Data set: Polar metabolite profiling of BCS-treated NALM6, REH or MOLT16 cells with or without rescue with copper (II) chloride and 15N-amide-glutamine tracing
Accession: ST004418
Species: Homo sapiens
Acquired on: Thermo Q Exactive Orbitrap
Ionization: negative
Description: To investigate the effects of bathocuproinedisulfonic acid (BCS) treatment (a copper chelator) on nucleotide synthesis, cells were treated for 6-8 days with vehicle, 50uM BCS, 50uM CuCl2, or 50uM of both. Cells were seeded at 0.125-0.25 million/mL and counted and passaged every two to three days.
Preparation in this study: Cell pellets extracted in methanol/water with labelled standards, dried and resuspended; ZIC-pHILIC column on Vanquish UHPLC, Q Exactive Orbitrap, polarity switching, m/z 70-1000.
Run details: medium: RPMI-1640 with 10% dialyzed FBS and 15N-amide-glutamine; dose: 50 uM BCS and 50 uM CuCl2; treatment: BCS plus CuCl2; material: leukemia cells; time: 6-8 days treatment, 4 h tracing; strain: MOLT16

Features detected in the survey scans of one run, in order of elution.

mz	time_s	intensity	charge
384.004	926	1.7e5	1
141.021	928	1.7e5	-
298.914	933	1.9e5	-
135.032	939	8.4e5	-
166.056	939	2.2e5	-
89.025	943	5.3e5	-
213.983	945	1.0e6	-
378.989	945	1.6e5	1
198.956	946	1.8e5	-
127.005	948	3.7e5	-
168.985	950	1.5e5	-
432.943	951	1.9e5	1
258.922	954	3.3e5	-
117.021	960	4.1e5	-
141.003	963	2.3e5	-
335.009	965	1.5e5	1
444.949	971	1.5e5	-
89.025	983	5.1e5	-
135.032	990	8.2e5	-
363.978	991	3.0e5	-
232.926	1030	2.7e5	-
117.021	1031	3.9e5	-
135.032	1038	8.2e5	-
89.025	1038	4.9e5	-
406.903	1039	2.5e5	-
328.926	1048	4.0e5	-
172.959	1050	1.4e6	-
194.941	1050	1.5e5	-
314.887	1062	2.3e5	-
89.025	1068	4.8e5	-
250.949	1068	3.0e5	-
117.021	1076	4.0e5	-
154.961	1082	1.8e5	-
135.032	1084	7.9e5	-
89.025	1096	5.1e5	-
254.920	1101	1.9e5	-
180.960	1101	2.3e5	-
376.862	1109	1.7e5	-
365.994	1110	2.4e5	-
172.972	1112	2.0e5	-
